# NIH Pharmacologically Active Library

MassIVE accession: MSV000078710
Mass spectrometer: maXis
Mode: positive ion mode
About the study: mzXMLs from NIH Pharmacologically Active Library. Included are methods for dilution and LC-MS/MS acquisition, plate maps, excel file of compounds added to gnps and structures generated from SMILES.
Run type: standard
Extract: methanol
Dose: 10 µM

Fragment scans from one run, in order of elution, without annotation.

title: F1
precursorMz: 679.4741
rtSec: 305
#Mass	Intensity
107.968	87
132.073	69
135.001	100
199.095	100
215.839	65
266.115	69
285.112	75
296.111	65
327.891	90
342.211	69
371.240	60
397.846	71
412.771	69
429.277	88
439.853	65
450.413	81
469.341	81
472.118	71
495.263	79
544.110	77
600.305	90
607.386	77
636.410	67
639.426	63
656.555	63
673.187	69
675.560	62
676.015	94
$$$$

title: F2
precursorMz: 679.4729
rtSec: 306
#Mass	Intensity
123.945	63
177.051	60
203.038	63
207.099	61
207.824	64
292.856	61
298.926	73
313.193	86
339.885	100
392.347	76
395.036	61
408.959	63
421.854	64
422.864	67
438.835	69
439.210	64
439.815	86
460.236	60
488.311	74
490.508	79
505.337	64
561.583	84
563.320	70
582.316	61
625.272	69
646.521	63
648.598	70
676.129	64
$$$$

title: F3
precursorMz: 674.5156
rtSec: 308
#Mass	Intensity
157.127	82
166.064	94
194.036	52
231.100	88
235.896	42
244.938	70
288.922	56
342.090	96
365.963	78
378.880	52
389.070	68
421.756	100
438.147	94
438.199	58
439.193	50
451.110	74
473.368	44
483.949	80
488.465	86
522.854	58
524.703	50
534.749	68
565.140	64
591.777	56
599.076	60
606.955	66
628.696	76
672.392	92
$$$$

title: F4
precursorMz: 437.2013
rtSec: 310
#Mass	Intensity
121.036	47
133.967	58
138.970	46
161.101	76
166.034	56
176.890	58
181.083	44
183.114	51
193.217	53
197.090	53
214.156	44
223.125	54
232.959	47
246.245	44
287.125	45
303.119	100
304.118	47
347.835	49
351.150	58
359.060	59
361.288	65
364.716	51
386.097	49
402.936	54
405.209	49
429.884	53
430.834	42
434.377	49
$$$$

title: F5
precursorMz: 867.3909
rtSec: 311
#Mass	Intensity
348.998	4
437.193	7
453.168	100
454.169	42
455.168	13
456.171	6
$$$$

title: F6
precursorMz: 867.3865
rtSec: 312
#Mass	Intensity
250.029	4
354.691	4
396.106	4
437.187	12
453.015	4
453.165	100
454.170	38
455.178	16
456.167	8
647.104	5
712.416	5
$$$$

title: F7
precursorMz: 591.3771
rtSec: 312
#Mass	Intensity
119.082	26
140.073	26
140.917	32
155.063	25
163.146	23
170.090	28
256.876	21
263.971	27
298.156	26
320.029	23
332.960	24
390.882	26
413.844	23
438.172	20
444.830	25
454.821	28
487.279	32
502.808	21
504.331	21
514.804	24
531.235	30
542.259	20
545.371	31
546.372	41
547.379	26
561.451	27
589.379	34
591.369	100
$$$$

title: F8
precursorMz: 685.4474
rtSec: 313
#Mass	Intensity
161.088	23
178.053	22
184.963	23
192.239	19
209.080	19
245.917	22
272.061	16
289.948	18
328.220	20
344.339	19
361.171	17
373.784	16
382.118	26
382.998	16
392.718	16
410.244	19
410.321	15
436.861	18
437.197	100
448.797	17
457.921	18
515.459	20
533.154	18
540.504	16
574.228	32
618.048	20
653.459	19
683.493	18
$$$$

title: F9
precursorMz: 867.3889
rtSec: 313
#Mass	Intensity
258.925	19
301.150	13
301.969	11
311.003	20
314.244	19
321.983	11
323.238	11
343.019	13
362.352	13
371.252	11
385.147	11
415.953	13
434.962	12
437.181	24
445.187	16
453.040	11
453.172	100
454.113	15
454.166	26
455.162	24
556.256	11
590.829	26
594.185	13
598.322	14
644.606	12
685.467	15
686.353	16
822.303	12
$$$$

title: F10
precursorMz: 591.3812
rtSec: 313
#Mass	Intensity
124.998	50
125.056	41
133.082	32
163.148	36
164.167	37
220.094	36
223.066	28
251.078	38
255.945	34
278.198	40
286.010	48
318.865	29
326.844	29
329.046	45
362.435	43
373.826	35
429.273	41
436.279	29
437.202	33
441.809	32
441.859	41
487.331	29
503.339	33
516.141	31
545.366	28
546.371	31
589.398	39
591.373	100
$$$$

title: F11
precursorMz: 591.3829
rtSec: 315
#Mass	Intensity
95.088	87
136.041	75
177.982	100
187.135	48
208.882	31
229.813	46
255.074	62
276.895	77
323.800	25
360.252	77
374.015	58
384.117	87
412.832	96
437.190	58
469.135	71
494.962	60
503.333	73
504.327	58
545.343	69
545.374	75
547.453	48
551.251	65
554.358	100
570.662	94
588.925	48
589.408	54
$$$$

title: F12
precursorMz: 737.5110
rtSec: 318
#Mass	Intensity
110.091	13
287.007	12
324.233	10
326.171	12
348.147	10
371.141	8
377.112	9
429.265	9
434.800	11
447.858	8
453.286	12
471.215	13
496.110	8
517.775	12
526.667	8
526.799	12
546.630	9
550.424	9
554.147	8
584.302	11
593.852	12
596.751	14
603.435	10
605.153	14
720.295	12
733.382	11
735.486	9
737.508	100
$$$$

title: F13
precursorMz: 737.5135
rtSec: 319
#Mass	Intensity
132.990	5
187.179	4
205.105	5
226.944	4
244.854	4
268.818	4
291.149	4
327.179	4
330.908	6
376.853	5
412.853	4
435.199	5
436.196	4
437.178	5
453.104	4
462.165	7
473.001	4
534.874	4
556.704	5
577.309	5
611.173	5
633.402	5
712.305	4
721.268	4
725.368	5
735.740	5
735.875	5
737.503	100
$$$$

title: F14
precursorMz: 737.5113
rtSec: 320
#Mass	Intensity
158.966	93
175.078	72
206.124	100
254.924	74
265.950	78
282.172	83
289.037	89
297.170	69
324.821	78
325.180	70
355.171	69
356.053	74
376.405	74
393.930	69
396.914	69
407.146	80
409.112	94
416.764	72
436.229	85
442.281	81
453.362	83
579.137	70
604.873	89
662.930	83
686.838	91
688.946	94
695.041	76
720.925	70
$$$$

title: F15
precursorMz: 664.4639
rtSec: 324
#Mass	Intensity
113.010	43
145.092	33
218.941	32
250.181	40
251.062	33
266.954	40
288.902	35
293.286	47
328.101	30
380.036	41
382.951	33
383.141	65
435.344	53
436.063	29
437.203	58
438.406	42
439.207	54
440.204	68
441.211	29
478.945	31
495.264	100
496.263	51
535.744	31
536.136	43
551.319	35
552.328	38
607.525	31
657.974	37
$$$$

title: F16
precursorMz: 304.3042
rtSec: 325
#Mass	Intensity
85.038	22
91.055	56
91.075	23
92.064	19
105.077	26
117.049	30
147.105	27
152.845	22
163.072	23
165.045	18
188.056	22
198.119	20
212.235	100
213.230	26
213.251	28
214.249	25
217.862	20
222.887	23
229.062	22
229.150	17
229.994	19
230.157	17
232.057	20
232.088	27
235.081	23
236.903	26
252.885	22
302.249	23
$$$$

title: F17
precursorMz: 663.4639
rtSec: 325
#Mass	Intensity
52.002	25
147.115	24
147.134	30
154.080	24
179.037	22
249.170	21
327.086	35
373.041	26
381.185	24
383.143	23
384.145	25
430.858	22
433.461	21
437.119	27
437.195	36
439.199	100
440.053	23
440.197	32
441.208	28
455.072	27
455.186	30
495.263	85
496.292	21
551.324	37
552.340	23
553.347	21
607.359	21
607.390	22
$$$$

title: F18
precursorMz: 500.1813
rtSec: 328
#Mass	Intensity
54.009	13
79.038	13
91.083	15
100.113	70
119.088	11
121.099	12
142.158	100
143.160	17
151.074	11
169.934	11
177.019	13
183.087	10
225.035	12
231.061	12
261.084	12
269.967	14
275.172	14
294.886	11
301.219	12
312.842	9
329.996	9
340.931	9
345.193	13
393.223	10
430.082	10
482.167	12
484.155	18
484.247	12
$$$$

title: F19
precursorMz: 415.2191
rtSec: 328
#Mass	Intensity
52.975	7
73.987	8
91.966	11
105.070	27
105.845	12
113.057	9
119.087	20
120.087	9
121.106	7
123.086	11
123.116	7
125.080	9
131.071	9
133.065	100
134.072	19
151.081	8
166.948	10
169.099	11
173.984	7
182.153	7
183.057	13
209.158	7
281.170	7
287.037	10
309.023	8
319.192	10
336.302	8
377.073	7
$$$$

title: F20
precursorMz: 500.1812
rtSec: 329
#Mass	Intensity
99.911	9
100.111	69
100.132	10
130.036	12
142.160	100
143.166	11
151.022	8
226.051	13
245.845	12
246.001	11
282.058	8
283.079	9
283.139	9
287.914	11
301.187	12
305.037	8
319.078	9
337.095	9
338.888	10
355.876	9
367.210	8
373.222	8
374.191	10
375.120	9
376.926	12
405.260	10
464.224	8
486.137	12
$$$$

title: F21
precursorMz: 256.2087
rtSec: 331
#Mass	Intensity
99.095	18
112.970	19
112.995	10
120.076	17
129.905	14
132.082	26
143.064	13
153.972	15
154.073	24
155.069	16
156.082	16
157.083	16
162.932	12
169.996	17
170.102	12
171.103	100
172.108	13
172.162	10
184.115	48
184.985	13
193.092	14
202.211	16
212.145	12
222.136	23
224.140	16
234.974	12
253.129	11
254.026	18
$$$$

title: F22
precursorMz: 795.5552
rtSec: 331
#Mass	Intensity
155.073	50
310.116	74
343.937	81
362.894	80
380.866	46
391.162	94
415.156	56
437.202	61
441.056	76
462.857	87
466.177	63
472.849	83
498.795	57
507.747	48
520.137	50
523.870	54
527.918	74
550.153	48
552.007	83
553.116	100
559.256	46
574.857	65
597.777	81
613.691	50
625.776	69
627.714	50
639.844	85
790.624	57
$$$$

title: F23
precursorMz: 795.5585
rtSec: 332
#Mass	Intensity
107.969	62
129.049	64
157.084	72
198.030	95
230.928	100
259.139	66
292.073	59
308.142	90
360.324	52
404.860	67
408.299	59
425.213	84
430.978	59
454.028	62
484.777	57
497.848	69
503.736	81
506.290	67
527.141	53
556.834	62
636.164	57
676.108	64
725.308	53
740.589	55
754.344	59
759.909	67
770.369	76
791.464	50
$$$$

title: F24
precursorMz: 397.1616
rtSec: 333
#Mass	Intensity
104.047	24
121.067	16
130.862	17
176.903	15
204.083	17
205.090	84
206.093	36
207.104	14
208.102	16
209.118	15
217.084	14
232.097	18
237.075	87
238.081	43
238.880	15
247.082	19
261.712	16
266.925	15
277.156	17
291.033	18
309.142	37
319.137	17
331.219	16
337.130	100
337.972	15
338.131	17
338.166	21
339.152	16
$$$$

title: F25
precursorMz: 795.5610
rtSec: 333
#Mass	Intensity
107.960	71
266.109	73
391.319	69
404.039	46
410.212	75
433.979	59
437.102	51
447.289	51
478.906	47
483.818	58
489.147	61
516.874	100
531.179	47
538.382	56
614.357	56
625.467	53
634.684	53
638.802	54
648.791	75
653.779	56
664.304	47
681.465	51
686.425	58
696.694	68
752.416	51
759.952	63
768.133	63
793.279	53
$$$$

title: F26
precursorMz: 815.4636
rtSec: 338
#Mass	Intensity
317.187	14
359.197	32
360.201	7
377.207	6
419.218	100
420.222	24
437.229	12
$$$$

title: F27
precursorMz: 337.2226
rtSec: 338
#Mass	Intensity
105.070	20
128.066	22
129.068	26
131.087	29
143.086	30
144.092	22
145.101	33
157.107	33
159.114	25
172.091	27
175.113	20
183.115	27
187.113	100
188.117	32
193.101	20
209.127	22
221.132	99
223.141	31
225.128	22
236.156	42
237.164	69
263.155	20
264.151	27
265.151	20
279.176	70
280.178	32
294.197	39
295.202	21
$$$$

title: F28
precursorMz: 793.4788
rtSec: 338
#Mass	Intensity
145.101	7
163.110	4
169.099	4
175.111	16
187.112	21
209.131	9
221.134	9
223.147	14
235.146	6
236.157	18
237.162	18
253.155	7
261.164	11
262.169	7
267.177	5
277.193	8
279.175	82
280.178	21
293.190	10
294.198	25
295.204	34
296.205	8
319.205	7
337.215	100
338.217	28
339.223	6
397.236	52
398.239	16
$$$$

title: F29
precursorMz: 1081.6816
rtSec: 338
#Mass	Intensity
187.106	7
419.216	14
685.242	7
685.433	100
686.434	55
687.439	19
703.416	5
$$$$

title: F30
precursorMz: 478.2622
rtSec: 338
#Mass	Intensity
57.980	20
95.083	19
96.994	17
98.974	41
120.884	20
124.160	17
145.098	31
175.113	18
186.094	17
187.112	100
187.152	19
188.114	27
210.181	16
264.161	18
279.176	40
294.090	20
294.200	16
302.211	22
337.225	19
395.159	23
411.169	35
419.218	22
429.200	27
430.190	18
435.174	24
437.227	17
454.198	21
476.344	17
$$$$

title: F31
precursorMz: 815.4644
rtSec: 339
#Mass	Intensity
317.188	17
318.189	5
359.198	40
360.199	10
377.206	5
419.219	100
420.221	24
421.226	7
437.227	8
$$$$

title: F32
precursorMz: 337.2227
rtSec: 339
#Mass	Intensity
105.073	31
129.067	29
143.088	27
144.092	33
145.098	73
159.117	25
165.075	23
169.100	29
172.086	25
175.109	27
181.106	26
183.113	22
187.113	100
193.101	22
196.124	22
205.097	29
221.133	59
223.147	43
224.151	28
231.111	32
235.148	30
236.152	41
237.167	23
249.129	33
262.164	33
264.151	33
265.157	25
279.174	88
$$$$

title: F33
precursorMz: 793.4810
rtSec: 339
#Mass	Intensity
161.096	14
169.100	6
175.113	15
176.116	7
187.112	21
210.133	8
221.135	17
223.145	14
224.151	8
236.154	11
237.164	23
261.165	9
266.166	7
267.175	9
278.164	8
279.174	71
280.175	18
293.186	20
294.197	22
295.202	46
296.207	7
319.205	10
320.210	8
322.184	6
337.214	100
338.217	35
397.236	45
398.235	15
$$$$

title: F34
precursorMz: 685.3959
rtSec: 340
#Mass	Intensity
177.028	6
233.090	16
279.184	4
289.154	100
290.156	12
291.163	4
307.168	9
$$$$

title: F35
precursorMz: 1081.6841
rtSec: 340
#Mass	Intensity
227.130	6
289.152	8
290.161	5
319.210	6
347.322	5
359.188	5
419.203	5
420.219	5
421.237	7
428.255	4
470.666	6
477.530	5
487.674	5
567.561	5
573.756	5
588.823	5
626.034	4
675.999	6
680.338	4
684.888	5
685.317	5
685.336	5
685.434	100
686.436	59
687.442	19
688.460	6
689.542	5
849.978	5
$$$$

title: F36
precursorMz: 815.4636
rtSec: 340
#Mass	Intensity
144.099	22
156.964	16
194.053	16
279.154	14
280.179	18
298.912	14
305.872	16
317.187	25
318.189	18
327.938	18
358.418	13
359.196	34
361.211	16
373.060	14
377.204	14
419.218	100
419.996	14
420.202	13
420.234	38
421.229	19
437.222	14
438.232	14
439.214	18
449.391	18
513.224	13
526.236	22
684.606	13
777.383	14
$$$$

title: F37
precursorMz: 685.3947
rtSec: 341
#Mass	Intensity
99.958	6
134.902	5
155.993	4
160.909	6
177.028	7
178.035	4
195.047	5
225.934	5
229.104	5
231.161	5
233.088	19
238.035	4
265.960	5
283.886	5
284.316	4
284.964	5
287.200	7
289.154	100
289.209	5
290.155	14
307.159	6
337.219	4
360.207	4
441.298	4
517.969	5
535.928	7
636.375	4
683.419	5
$$$$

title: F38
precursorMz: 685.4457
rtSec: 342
#Mass	Intensity
128.952	37
177.026	33
227.001	28
233.085	38
244.073	35
283.169	46
287.199	54
289.150	100
290.105	28
290.155	30
292.185	27
307.168	30
307.912	32
333.138	29
421.172	37
437.190	27
453.108	31
456.249	28
469.415	38
478.174	34
492.110	29
541.485	46
547.085	29
549.803	39
552.386	35
614.219	30
639.386	39
647.383	39
$$$$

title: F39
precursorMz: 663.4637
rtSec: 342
#Mass	Intensity
147.120	15
251.056	15
264.142	12
321.865	12
328.071	15
342.860	15
358.061	15
358.351	14
367.137	14
383.139	29
383.247	17
384.141	12
439.202	35
439.298	17
440.211	44
441.219	14
462.558	13
472.343	18
478.118	13
495.214	17
495.266	100
496.268	35
497.271	17
497.995	14
551.324	43
552.323	20
553.334	13
605.358	14
$$$$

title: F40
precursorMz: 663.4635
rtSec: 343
#Mass	Intensity
112.955	23
134.096	23
145.087	26
281.163	25
307.098	23
326.898	31
327.084	61
328.082	25
383.137	42
384.147	53
385.140	27
393.839	26
400.985	23
439.205	95
440.196	37
442.206	24
442.788	26
442.872	26
495.265	87
496.267	40
496.274	63
515.802	24
551.329	100
552.331	53
552.995	27
553.327	34
565.119	25
607.392	32
$$$$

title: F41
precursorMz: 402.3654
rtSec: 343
#Mass	Intensity
100.070	22
133.098	26
135.119	32
136.946	25
145.087	22
146.105	23
186.088	35
195.103	25
201.979	23
216.876	28
224.880	21
237.225	20
243.007	20
243.032	26
254.159	19
255.162	23
256.841	29
258.985	20
268.132	38
278.085	35
283.149	27
283.264	100
284.267	29
305.048	25
310.147	27
319.996	18
338.181	24
370.788	28
$$$$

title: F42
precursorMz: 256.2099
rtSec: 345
#Mass	Intensity
51.048	15
57.077	25
96.065	22
111.083	13
113.063	16
119.854	21
125.002	18
129.069	16
147.081	18
153.178	18
154.071	21
156.080	40
157.085	18
158.938	18
166.989	21
170.101	25
171.106	100
172.115	23
173.135	21
184.112	27
185.115	25
186.112	17
192.084	12
197.112	18
199.132	18
200.122	20
220.922	22
224.132	14
$$$$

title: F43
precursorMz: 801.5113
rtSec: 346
#Mass	Intensity
128.992	100
211.152	59
217.075	52
268.077	59
308.083	67
338.203	72
375.190	69
381.208	67
384.999	84
402.062	71
407.174	69
451.246	76
453.036	84
512.995	62
527.983	64
535.804	59
564.275	48
567.296	47
568.709	62
574.820	83
602.262	55
643.439	60
680.261	55
685.441	81
706.098	48
716.182	64
744.304	48
760.354	53
$$$$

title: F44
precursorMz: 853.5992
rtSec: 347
#Mass	Intensity
218.915	72
226.953	51
337.212	56
367.840	75
371.164	79
407.165	75
408.187	96
419.149	60
423.708	61
435.145	54
490.549	65
490.778	56
526.845	75
553.585	68
567.865	56
596.892	70
598.863	72
611.141	58
652.071	61
653.988	53
676.000	79
685.394	53
686.462	98
706.680	56
739.328	100
755.970	58
782.058	56
832.562	51
$$$$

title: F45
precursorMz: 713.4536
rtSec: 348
#Mass	Intensity
227.118	15
244.919	11
262.947	11
287.149	12
308.097	11
317.978	12
331.191	12
331.223	12
354.091	11
371.164	13
375.194	13
384.858	13
407.186	10
419.165	12
422.955	12
424.348	12
465.159	11
475.862	11
479.232	13
486.164	11
497.951	10
581.429	10
586.744	15
597.807	17
604.238	13
703.240	10
711.482	12
713.443	100
$$$$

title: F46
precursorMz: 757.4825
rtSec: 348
#Mass	Intensity
118.969	100
158.958	87
212.891	87
227.118	72
235.166	70
239.132	74
286.327	92
288.151	58
296.128	91
298.923	89
300.077	72
348.931	75
374.115	68
407.191	74
410.478	92
423.143	85
423.790	70
428.717	94
465.233	74
522.755	74
525.142	64
531.052	74
537.146	75
555.671	70
560.759	60
655.058	60
659.584	64
740.000	72
$$$$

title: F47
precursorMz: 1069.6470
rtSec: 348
#Mass	Intensity
133.984	7
169.154	8
177.080	9
184.093	8
284.890	8
309.675	7
311.239	7
407.058	7
407.183	100
408.186	49
409.060	7
409.167	6
409.193	12
409.237	10
410.189	8
611.013	7
618.187	7
653.586	9
676.886	7
685.438	11
686.444	7
687.047	8
687.449	7
716.172	7
758.730	8
782.715	9
812.755	7
844.308	7
$$$$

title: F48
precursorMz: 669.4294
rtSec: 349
#Mass	Intensity
127.042	67
156.096	63
171.060	89
177.120	65
183.103	60
185.079	67
186.083	75
235.161	70
243.112	75
259.107	60
271.152	100
274.146	86
276.037	62
302.824	71
303.139	75
315.171	70
345.796	70
372.976	71
394.143	78
402.042	65
406.227	65
419.205	62
453.307	71
510.810	65
557.318	83
576.042	84
610.004	63
651.643	62
$$$$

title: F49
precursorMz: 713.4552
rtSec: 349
#Mass	Intensity
112.050	25
147.007	36
171.070	27
187.078	26
224.077	21
239.157	27
241.063	21
277.097	23
301.139	25
330.242	24
365.092	25
371.164	31
381.293	28
412.872	21
419.218	27
426.178	29
442.152	29
445.300	25
462.755	33
465.166	41
467.803	21
514.731	24
520.232	25
524.125	21
568.092	26
619.835	24
711.439	21
713.447	100
$$$$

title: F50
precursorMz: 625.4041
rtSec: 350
#Mass	Intensity
76.073	77
112.048	70
128.947	75
132.997	72
184.106	77
199.098	72
200.102	82
201.035	88
203.109	74
228.996	68
231.109	93
232.091	74
243.119	98
282.861	79
287.159	100
303.143	75
306.119	82
307.144	89
375.189	70
394.914	72
419.231	68
466.526	77
493.785	74
519.588	88
554.294	77
568.695	89
577.107	96
613.810	84
$$$$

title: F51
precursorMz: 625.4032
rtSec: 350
#Mass	Intensity
107.963	6
156.975	6
166.054	6
171.059	7
183.092	7
186.085	8
271.152	6
287.144	7
303.135	6
314.848	6
348.158	7
371.164	8
391.203	6
405.160	6
437.202	7
454.236	6
465.134	6
477.500	8
505.458	7
510.693	7
512.498	6
513.287	6
513.910	7
529.612	9
579.151	6
622.419	8
623.434	6
625.395	100
$$$$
